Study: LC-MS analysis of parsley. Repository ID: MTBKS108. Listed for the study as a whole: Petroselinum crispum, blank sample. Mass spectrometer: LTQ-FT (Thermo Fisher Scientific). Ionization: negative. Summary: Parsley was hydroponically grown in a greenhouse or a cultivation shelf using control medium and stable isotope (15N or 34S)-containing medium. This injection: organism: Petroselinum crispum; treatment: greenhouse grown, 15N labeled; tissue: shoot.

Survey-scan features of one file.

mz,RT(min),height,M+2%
519.2089,47.43,3.5e4,-
1183.2430,47.43,1.8e4,-
1213.2897,47.47,8.9e4,24
1141.3634,47.47,7.7e4,22
1123.3517,47.47,3.2e4,19
605.1353,47.47,2.9e4,-
413.2185,47.47,2.9e4,-
765.3945,47.47,2.1e4,-
1299.2288,47.51,4.2e4,-
975.1882,47.51,3.3e4,-
650.0403,47.51,2.5e4,-
649.1595,47.51,2.2e4,-
1125.2737,47.51,2.1e4,-
552.5419,47.51,1.9e4,-
1381.2951,47.51,1.8e4,-
1067.3268,47.55,1.0e5,-
324.5746,47.55,9.5e4,-
1299.7920,47.55,5.8e4,-
1107.3563,47.55,5.5e4,24
302.5793,47.55,5.1e4,-
302.5758,47.55,5.0e4,-
974.2159,47.55,3.9e4,-
699.3443,47.55,3.4e4,-
373.1872,47.55,3.2e4,-
216.7187,47.55,3.1e4,-
581.6161,47.55,2.7e4,-
613.9251,47.55,2.0e4,-
433.1127,47.55,2.0e4,-
690.6632,47.55,1.9e4,-
1001.4451,47.58,3.4e4,-
1004.4646,47.58,2.0e4,-
677.2664,47.58,1.8e4,-
736.7072,47.58,1.8e4,-
480.4673,47.58,1.8e4,-
665.2394,47.61,3.6e4,-
599.2560,47.61,3.3e4,-
581.6056,47.61,2.6e4,-
526.2181,47.61,2.4e4,-
487.1462,47.65,4.8e4,-
325.0391,47.65,3.9e4,-
781.3501,47.65,3.3e4,-
791.2408,47.65,2.4e4,-
1099.2212,47.65,2.4e4,-
679.3547,47.65,2.0e4,-
593.2818,47.65,1.9e4,-
695.1464,47.69,7.8e4,-
591.2662,47.69,6.3e4,-
477.1043,47.69,4.8e4,-
623.2560,47.69,4.1e4,-
245.0824,47.69,2.0e4,-
650.0659,47.69,1.7e4,-
569.3545,47.72,3.6e4,-
531.2817,47.72,3.3e4,-
531.1727,47.72,2.1e4,-
575.2715,47.76,2.8e4,-
1041.3091,47.76,2.6e4,-
995.3043,47.76,2.1e4,-
821.2509,47.79,3.5e4,-
375.1350,47.79,2.0e4,-
905.3420,47.82,6.7e4,13
143.7011,47.82,2.1e4,-
929.4239,47.85,1.0e5,13
1003.4613,47.85,4.4e4,-
661.2713,47.85,2.3e4,-
529.1390,47.88,3.0e4,-
995.2467,47.88,2.8e4,-
415.1613,47.92,8.1e4,-
551.2718,47.92,2.4e4,-
1083.2532,47.92,2.3e4,-
1019.3407,47.92,1.9e4,-
505.1932,47.92,1.8e4,-
591.3057,47.96,8.2e4,-
417.1771,47.96,7.0e4,-
853.3715,47.96,4.2e4,-
479.2139,47.96,3.9e4,-
829.3137,47.96,2.9e4,17
215.5493,47.96,2.5e4,-
903.2570,47.96,2.4e4,-
845.2510,47.96,2.4e4,-
549.1832,47.96,2.4e4,-
491.2138,48.00,8.4e4,-
927.4086,48.00,4.2e4,-
861.3772,48.00,3.8e4,-
887.3186,48.00,3.3e4,-
833.3465,48.00,3.2e4,-
979.3096,48.00,2.9e4,-
899.3190,48.00,2.4e4,-
671.2561,48.00,2.4e4,-
369.1559,48.00,2.1e4,-
849.2861,48.00,1.9e4,30
523.1827,48.03,8.2e4,-
679.1518,48.03,6.5e4,-
883.3820,48.03,5.1e4,22
445.2083,48.03,4.9e4,-
669.2403,48.03,4.0e4,-
635.1622,48.03,3.9e4,-
373.1872,48.03,3.1e4,-
721.1259,48.06,6.6e4,-
302.5757,48.06,6.5e4,-
559.1676,48.06,5.2e4,-
519.2089,48.06,5.0e4,-
1213.2886,48.06,4.3e4,-
865.6967,48.06,2.4e4,-
681.3704,48.10,5.9e4,-
1095.3571,48.10,5.1e4,-
1063.2949,48.10,4.2e4,-
1190.7705,48.10,3.7e4,-
1329.2976,48.10,3.0e4,-
1191.2729,48.10,2.4e4,-
931.2157,48.10,2.0e4,-
1173.3325,48.10,1.9e4,-
202.0551,48.14,4.7e4,-
545.1308,48.14,4.4e4,-
1123.3514,48.14,4.0e4,-
581.6271,48.14,3.8e4,-
325.5779,48.14,2.8e4,-
269.0458,48.14,2.6e4,-
324.9141,48.14,2.5e4,-
552.5477,48.14,2.4e4,-
325.5824,48.14,2.0e4,-
1182.2998,48.14,1.8e4,-
465.1983,48.14,1.7e4,-
1301.7982,48.18,8.5e4,-
605.1336,48.18,5.0e4,-
1093.3414,48.18,4.9e4,-
606.1408,48.18,3.2e4,-
605.1674,48.18,3.2e4,-
324.7472,48.18,2.7e4,-
526.2169,48.18,2.6e4,-
1381.3218,48.22,3.2e4,-
719.1837,48.22,2.5e4,-
1105.0707,48.22,2.5e4,-
974.6816,48.22,2.4e4,-
442.0400,48.22,2.1e4,-
433.2786,48.22,2.0e4,-
777.2250,48.22,1.9e4,-
526.2327,48.25,3.5e4,-
850.0654,48.25,2.0e4,-
269.0459,48.28,2.8e4,-
789.3302,48.28,2.1e4,-
650.0759,48.31,4.3e4,-
216.7187,48.31,3.9e4,-
526.2515,48.31,3.8e4,-
613.9610,48.31,3.1e4,-
605.1367,48.35,7.7e4,-
1299.6283,48.35,7.0e4,-
650.0418,48.35,4.8e4,-
1300.6300,48.35,4.2e4,-
1299.6974,48.35,3.7e4,-
324.9150,48.35,2.5e4,-
324.7479,48.35,2.4e4,-
649.6257,48.35,2.0e4,-
649.1010,48.35,1.9e4,-
649.9153,48.35,1.9e4,-
526.2266,48.39,5.1e4,-
581.6167,48.39,5.1e4,-
613.9280,48.39,4.3e4,-
690.6680,48.39,3.6e4,-
480.4693,48.39,3.6e4,-
552.5361,48.39,3.2e4,-
1105.0478,48.39,2.8e4,-
850.0481,48.39,2.6e4,-
442.0315,48.39,2.6e4,-
409.2894,48.39,1.9e4,-
1300.9658,48.39,1.9e4,-
487.3694,48.39,1.7e4,-
1255.3023,48.42,5.8e4,30
303.0772,48.42,2.2e4,-
433.1014,48.46,5.3e4,-
581.6477,48.46,4.3e4,-
324.8287,48.46,3.7e4,-
433.0972,48.46,2.7e4,-
974.1793,48.46,2.5e4,-
433.7771,48.46,2.5e4,-
526.2400,48.50,5.1e4,-
581.6325,48.50,5.0e4,-
650.0624,48.50,4.8e4,-
613.9452,48.50,4.0e4,-
690.6906,48.50,3.5e4,-
736.7353,48.50,3.5e4,-
480.4791,48.50,3.4e4,-
552.5521,48.50,2.9e4,-
1105.0853,48.50,2.7e4,-
442.0431,48.50,2.5e4,-
850.0751,48.50,2.2e4,-
259.8663,48.50,1.8e4,-
649.8915,48.50,1.7e4,-
789.3525,48.50,1.7e4,-
526.2456,48.54,4.2e4,-
679.3550,48.54,2.8e4,-
443.1927,48.54,2.1e4,-
303.0809,48.54,1.9e4,-
480.4866,48.59,2.8e4,-
552.5586,48.59,2.8e4,-
442.0497,48.59,2.1e4,-
487.1071,48.59,1.9e4,-
409.3075,48.59,1.8e4,-
489.1984,48.63,2.7e4,-
1300.7323,48.63,2.6e4,-
649.1063,48.63,1.8e4,-
649.6617,48.66,6.8e4,-
581.6159,48.66,5.0e4,-
613.9266,48.66,3.6e4,-
1093.3417,48.66,3.4e4,25
324.7476,48.66,3.3e4,-
552.5360,48.66,3.0e4,-
635.3319,48.66,2.9e4,-
1105.0553,48.66,2.8e4,-
433.2801,48.66,2.7e4,-
269.0461,48.66,2.7e4,-
324.9149,48.66,2.7e4,-
487.1182,48.66,1.9e4,-
605.1370,48.69,7.0e4,-
785.3453,48.69,5.0e4,-
162.2873,48.69,1.8e4,-
325.0719,48.72,5.1e4,-
649.1597,48.72,4.4e4,-
480.4654,48.72,2.9e4,-
567.3393,48.72,1.9e4,-
831.2201,48.72,1.9e4,-
487.3575,48.72,1.8e4,-
850.0351,48.72,1.8e4,-
652.1505,48.76,6.0e4,-
216.7187,48.76,4.7e4,-
777.2247,48.76,3.8e4,-
650.0273,48.76,3.7e4,-
581.6055,48.76,3.7e4,-
526.2168,48.76,3.7e4,-
613.9155,48.76,2.8e4,-
325.0768,48.76,2.8e4,-
480.4594,48.76,2.6e4,-
690.6528,48.76,2.5e4,-
736.6941,48.76,2.5e4,-
523.1825,48.76,2.5e4,-
552.5269,48.76,2.3e4,-
303.0814,48.76,2.1e4,-
442.0254,48.76,2.0e4,-
162.2884,48.76,1.9e4,-
1141.3638,48.80,3.4e4,-
929.4250,48.80,2.9e4,-
1183.2434,48.80,2.9e4,-
533.0942,48.80,2.7e4,-
489.1046,48.80,2.3e4,-
1019.3396,48.80,2.2e4,-
409.2843,48.80,1.8e4,-
695.3500,48.83,6.2e4,-
945.3621,48.83,2.0e4,-
1369.3276,48.83,1.8e4,-
491.2140,48.87,7.4e4,-
443.1165,48.87,6.6e4,-
664.6486,48.87,6.3e4,-
581.6219,48.87,4.3e4,-
664.6684,48.87,3.7e4,-
613.9356,48.87,3.1e4,-
736.7210,48.87,2.8e4,-
1330.2396,48.87,2.8e4,-
551.1989,48.87,2.7e4,-
690.6764,48.87,2.6e4,-
1381.3130,48.87,2.6e4,-
552.5445,48.87,2.5e4,-
665.1500,48.87,2.5e4,-
1171.3751,48.87,2.4e4,-
443.1113,48.87,2.3e4,-
675.1937,48.87,2.2e4,-
850.0571,48.87,2.0e4,-
211.7243,48.91,7.2e4,-
1213.2552,48.91,2.3e4,-
809.2161,48.91,2.2e4,-
507.2091,48.91,2.0e4,-
1210.3571,48.91,1.7e4,-
679.6538,48.94,9.0e4,-
216.3843,48.94,6.9e4,-
526.2430,48.94,3.3e4,-
226.7224,48.94,2.8e4,-
1399.3408,48.94,2.6e4,-
552.5540,48.94,2.2e4,-
317.5809,48.98,6.2e4,-
635.1466,48.98,5.2e4,-
211.7243,49.02,8.9e4,-
317.5850,49.02,5.3e4,-
417.1772,49.02,4.7e4,-
1141.2700,49.02,3.8e4,-
415.1614,49.02,3.5e4,-
526.2288,49.06,3.6e4,-
871.3607,49.06,2.1e4,-
1359.3759,49.06,1.7e4,-
679.1332,49.10,7.1e4,-
1135.3527,49.10,6.4e4,23
581.6061,49.10,3.8e4,-
650.0293,49.10,3.3e4,-
453.1146,49.10,3.1e4,-
1305.4692,49.10,2.5e4,-
1105.3410,49.10,2.2e4,-
679.3574,49.13,6.0e4,-
489.1984,49.13,2.8e4,-
1185.3539,49.13,2.0e4,-
1375.3067,49.13,1.9e4,-
411.2030,49.13,1.9e4,-
545.1882,49.16,4.6e4,-
581.6394,49.16,4.1e4,-
526.2461,49.16,3.8e4,-
480.4866,49.16,2.6e4,-
552.5579,49.16,2.4e4,-
499.1824,49.16,2.1e4,-
505.1934,49.16,2.0e4,-
693.3338,49.16,2.0e4,-
679.1079,49.16,1.9e4,-
442.0487,49.16,1.8e4,-
1179.3414,49.20,3.1e4,-
736.7356,49.20,2.6e4,-
690.6906,49.20,2.5e4,-
526.2549,49.20,1.9e4,-
453.1198,49.24,9.0e4,-
226.7225,49.24,4.6e4,-
680.1375,49.24,4.4e4,-
581.6259,49.27,4.0e4,-
299.0565,49.31,5.0e4,-
384.1383,49.31,4.9e4,-
340.0821,49.31,2.8e4,-
633.1826,49.31,2.1e4,-
613.9366,49.34,3.1e4,-
679.1081,49.34,1.7e4,-
1243.2664,49.37,1.8e4,-
679.1334,49.41,7.4e4,-
565.1565,49.41,6.2e4,-
1127.3824,49.41,5.7e4,-
1123.3513,49.41,3.9e4,-
447.2240,49.41,3.9e4,-
1245.3172,49.41,2.7e4,-
443.1926,49.41,2.5e4,-
875.3563,49.44,5.2e4,-
493.2293,49.44,4.5e4,-
445.2083,49.44,3.3e4,-
871.3240,49.44,3.1e4,-
1381.2950,49.44,2.7e4,-
567.3389,49.44,2.7e4,-
1201.4924,49.44,2.2e4,-
442.0295,49.44,2.0e4,-
949.4650,49.44,1.9e4,-
409.2896,49.44,1.7e4,-
427.1249,49.47,6.9e4,-
1125.3669,49.47,5.8e4,-
873.3405,49.47,4.3e4,-
1107.2400,49.47,3.3e4,-
369.1063,49.47,2.8e4,-
736.7090,49.47,2.6e4,-
993.2884,49.47,2.2e4,-
680.2736,49.50,9.0e4,-
581.6105,49.50,4.3e4,-
526.2234,49.50,3.8e4,-
1331.4195,49.50,3.3e4,29
613.9239,49.50,3.1e4,-
690.6617,49.50,2.8e4,-
480.4641,49.50,2.3e4,-
340.6348,49.50,2.2e4,-
179.0717,49.50,2.2e4,-
1105.0377,49.50,2.1e4,-
1360.4234,49.50,1.8e4,-
650.0316,49.54,3.7e4,-
919.3459,49.54,3.6e4,-
552.5328,49.54,2.6e4,-
179.0711,49.54,2.6e4,-
843.2931,49.54,2.0e4,-
1171.3732,49.57,4.2e4,19
453.1157,49.57,3.3e4,-
947.4493,49.57,2.9e4,-
1381.2807,49.57,2.6e4,-
593.1517,49.61,7.9e4,-
565.3233,49.61,3.7e4,-
1329.8026,49.61,2.6e4,-
637.1690,49.64,8.0e4,-
723.3839,49.64,7.5e4,-
575.1413,49.64,4.3e4,-
989.2215,49.64,3.7e4,-
575.1989,49.64,3.4e4,-
519.3180,49.64,2.8e4,-
531.2090,49.64,2.1e4,-
929.4240,49.64,2.1e4,-
526.1957,49.64,1.8e4,-
533.2247,49.68,3.0e4,-
690.6429,49.68,2.0e4,-
1243.3011,49.68,1.9e4,-
1387.8049,49.68,1.8e4,-
577.2147,49.70,4.9e4,-
216.3843,49.70,3.4e4,-
931.2524,49.70,2.9e4,-
324.5702,49.70,2.6e4,-
324.5750,49.70,2.0e4,-
1299.2921,49.73,6.9e4,-
1372.3006,49.73,3.6e4,-
765.3551,49.73,2.8e4,-
1357.2958,49.73,2.7e4,-
201.7207,49.73,2.2e4,-
591.1726,49.73,2.2e4,-
1301.2973,49.73,1.9e4,-
679.2557,49.76,5.9e4,-
1032.2222,49.76,5.1e4,-
1400.2964,49.76,3.7e4,-
1415.8047,49.76,3.4e4,-
1075.2224,49.79,6.6e4,-
